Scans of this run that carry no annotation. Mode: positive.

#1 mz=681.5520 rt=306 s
mass, abundance
681.5491, 999
622.4769, 376
468.4743, 198
498.4899, 162

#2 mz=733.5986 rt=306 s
mass, abundance
675.5450, 999
733.5954, 307
184.0726, 228

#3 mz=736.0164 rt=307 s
mass, abundance
677.5489, 999
736.0221, 923
697.5325, 230
639.4680, 176
184.0736, 142
638.4637, 132
698.5468, 92
552.4791, 82
185.0688, 47
185.0803, 47
676.5402, 45

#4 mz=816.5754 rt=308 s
mass, abundance
816.5782, 999
184.0731, 159
756.5604, 98
758.5512, 59
697.5213, 28

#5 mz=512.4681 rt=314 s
mass, abundance
512.4724, 999
327.2033, 156
327.1870, 39
89.0616, 30

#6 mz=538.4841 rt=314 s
mass, abundance
538.4875, 999
538.3388, 295
538.4305, 169
538.5337, 42

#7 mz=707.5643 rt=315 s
mass, abundance
707.5618, 999
648.4931, 229
524.5012, 207
518.5020, 20
524.5297, 15
494.4962, 15
184.0735, 12

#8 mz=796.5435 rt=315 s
mass, abundance
796.5422, 999
184.0795, 110
184.0694, 57
723.5479, 52

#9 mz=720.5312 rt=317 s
mass, abundance
720.5356, 999
690.9922, 123
518.4901, 89
500.4954, 65
518.4984, 47
680.4381, 46
280.2658, 41
718.2472, 31
185.0815, 27
262.2546, 14

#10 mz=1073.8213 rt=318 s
mass, abundance
723.5417, 999
1073.8138, 842
723.5659, 300
540.4795, 147
664.4827, 101
584.2423, 54
583.2354, 54
1013.6436, 36
86.0998, 21

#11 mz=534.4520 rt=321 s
mass, abundance
534.4515, 999
439.1392, 156
88.1070, 35
88.1137, 17

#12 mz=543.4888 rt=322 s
mass, abundance
543.4883, 999
508.3523, 71
359.3401, 45
470.4045, 34
114.0655, 11

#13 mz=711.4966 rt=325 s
mass, abundance
652.4663, 999
528.4780, 848
146.9813, 56
488.4670, 41
59.0624, 25

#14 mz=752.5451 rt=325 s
mass, abundance
752.5530, 999
184.0714, 180
569.4371, 137
693.4469, 136
100.1141, 34

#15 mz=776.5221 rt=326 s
mass, abundance
717.4437, 999
593.4515, 890
184.0722, 698
689.5540, 640
593.4242, 254
355.0704, 197
717.4160, 93
146.9788, 84

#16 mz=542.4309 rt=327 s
mass, abundance
542.4339, 999
114.0620, 36

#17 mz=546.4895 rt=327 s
mass, abundance
546.4930, 999
100.1133, 201
101.0066, 10
55.0573, 10
83.0864, 6

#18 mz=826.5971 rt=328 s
mass, abundance
808.5824, 999
643.4652, 984
767.4728, 542
184.0733, 424
767.4484, 139
766.4753, 61

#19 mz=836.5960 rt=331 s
mass, abundance
778.5296, 999
836.6024, 987
429.3868, 417
165.0884, 399
776.5025, 374
184.0742, 285
777.4437, 187
446.4140, 106
429.3652, 81
778.5670, 47

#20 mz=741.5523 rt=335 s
mass, abundance
741.5496, 999
682.4738, 215
558.4811, 118
558.5078, 106
682.4942, 74
730.5288, 32
682.4461, 16
184.0817, 12

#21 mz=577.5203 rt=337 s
mass, abundance
577.5170, 999
559.4521, 69
413.2672, 59
514.2476, 22
478.1880, 21

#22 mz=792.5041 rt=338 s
mass, abundance
792.4940, 999
184.0753, 558
431.2159, 301
184.0702, 131

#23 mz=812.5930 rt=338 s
mass, abundance
812.5939, 999
754.5386, 849
794.6035, 255
184.0725, 247
752.5172, 83
752.4969, 50
569.4455, 43
727.5557, 37
693.4671, 24
510.3996, 20

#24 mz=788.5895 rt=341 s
mass, abundance
730.5363, 999
788.5819, 484
184.0726, 141
450.3058, 11

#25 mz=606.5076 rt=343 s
mass, abundance
489.3942, 999
429.3743, 246
546.3339, 133

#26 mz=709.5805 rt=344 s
mass, abundance
709.5911, 999
526.5095, 469
650.4965, 107
650.5396, 107
502.5045, 63

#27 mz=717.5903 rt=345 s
mass, abundance
717.5883, 999
184.0726, 432
699.5873, 164
709.5767, 11

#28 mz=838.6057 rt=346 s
mass, abundance
780.5544, 999
838.6091, 254
184.0724, 130
820.5935, 20
651.5209, 17
653.5215, 15
653.5565, 15

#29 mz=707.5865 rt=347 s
mass, abundance
707.5848, 999
184.0731, 247
185.0740, 107
186.0794, 90
187.0803, 30
188.0796, 15
124.9990, 13

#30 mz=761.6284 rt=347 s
mass, abundance
703.5737, 999
184.0741, 203
761.6340, 126
703.6454, 11

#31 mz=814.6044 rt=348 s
mass, abundance
756.5557, 999
814.6107, 531
184.0757, 236
756.5994, 44

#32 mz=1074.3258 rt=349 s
mass, abundance
1074.3300, 999
722.5516, 91
723.0482, 75
865.5339, 71
502.5043, 26
692.9997, 25
806.4850, 13
280.2637, 12
865.4969, 11
198.0889, 11
462.8040, 10
723.0864, 9
656.4490, 9
520.5185, 8
742.5278, 6
703.5732, 6
520.5040, 5

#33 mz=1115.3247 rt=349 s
mass, abundance
1115.3232, 999
725.5613, 700
726.5657, 163
666.4714, 83
725.5878, 58
666.4896, 55

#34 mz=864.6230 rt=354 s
mass, abundance
806.5668, 999
864.6172, 344
184.0737, 115
804.5300, 26
846.6351, 22

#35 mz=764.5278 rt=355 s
mass, abundance
764.5264, 999
623.5036, 954
337.2803, 92
706.5361, 73
579.5436, 68
184.0704, 61
337.2665, 48
706.5717, 47
203.1695, 38
306.2776, 31
361.2781, 20
725.5500, 19
133.1001, 12

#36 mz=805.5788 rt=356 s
mass, abundance
746.4841, 999
622.4910, 943
745.4843, 221
621.4843, 218
600.5079, 176
184.0756, 94
146.9830, 79

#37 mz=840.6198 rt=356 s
mass, abundance
782.5700, 999
840.6224, 229
184.0735, 154
781.4750, 14

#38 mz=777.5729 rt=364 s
mass, abundance
777.5715, 999
718.5338, 273
184.0756, 184
125.0104, 38

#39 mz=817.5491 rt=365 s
mass, abundance
759.5696, 999
804.5654, 283
806.5678, 261
817.5530, 253
184.0735, 156
634.4854, 140
806.5944, 110
645.4960, 42

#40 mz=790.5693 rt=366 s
mass, abundance
790.5753, 999
732.5534, 828
184.0744, 294
649.5226, 101
758.5687, 79
782.5667, 20
478.3318, 13
756.5722, 12

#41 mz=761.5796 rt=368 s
mass, abundance
761.5781, 999
184.0735, 145
185.0763, 69
186.0777, 39
125.0043, 8
187.0827, 8

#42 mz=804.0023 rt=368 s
mass, abundance
782.5661, 999
184.0724, 880
783.5806, 781
745.4669, 657
621.4893, 554
783.5631, 363
784.5814, 311
185.0775, 184
550.3605, 174
86.0957, 69

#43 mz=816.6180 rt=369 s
mass, abundance
758.5700, 999
184.0726, 215
808.5864, 81
806.5750, 55
807.5688, 42
757.4782, 20
804.5521, 19
809.5740, 16
621.4944, 12

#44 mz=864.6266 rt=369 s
mass, abundance
806.5702, 999
864.6268, 219
184.0734, 107
765.5468, 13

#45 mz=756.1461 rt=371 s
mass, abundance
184.0737, 999
737.5928, 66
185.0790, 48
572.4684, 31
86.0989, 20
124.9989, 16
696.4623, 15

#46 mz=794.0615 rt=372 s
mass, abundance
184.0738, 999
782.5629, 579
783.5730, 553
784.5692, 185
621.4786, 132
794.0580, 109
185.0775, 109
622.4897, 109
526.3188, 81
745.4675, 74
783.6163, 72
781.5521, 66
786.5938, 53
782.6093, 53
780.5460, 46
758.5581, 45
124.9985, 39
621.4960, 35
746.4789, 32
784.5929, 26
597.4807, 17
146.9886, 17
478.3333, 15
785.5812, 13
759.5692, 13
599.5093, 12

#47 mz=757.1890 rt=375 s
mass, abundance
184.0751, 999
166.0623, 105

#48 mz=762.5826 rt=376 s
mass, abundance
762.5801, 999
184.0738, 139
185.0780, 65
186.0781, 64
187.0794, 17
125.0003, 6

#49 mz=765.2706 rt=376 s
mass, abundance
624.5039, 999
580.5360, 910
623.5016, 612
579.5321, 553
184.0755, 65
575.5116, 51
758.5555, 44
327.2931, 39
95.0846, 21
145.1049, 13
131.0875, 12

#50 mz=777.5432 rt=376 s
mass, abundance
777.5450, 999
502.3304, 218
478.3305, 88
649.4177, 53
758.5596, 49
575.5062, 45
499.2279, 16
478.2731, 16
637.9280, 13
637.4112, 13
478.3583, 8
319.2034, 6

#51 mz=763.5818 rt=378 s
mass, abundance
763.5847, 999
184.0744, 129
186.0805, 56
187.0807, 56
185.0793, 55
188.0824, 17
622.4991, 8

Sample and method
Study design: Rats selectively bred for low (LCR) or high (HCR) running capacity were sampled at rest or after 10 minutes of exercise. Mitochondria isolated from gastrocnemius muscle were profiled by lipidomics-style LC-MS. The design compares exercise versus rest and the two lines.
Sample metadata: method: positive mode; run type: pooled QC
Project: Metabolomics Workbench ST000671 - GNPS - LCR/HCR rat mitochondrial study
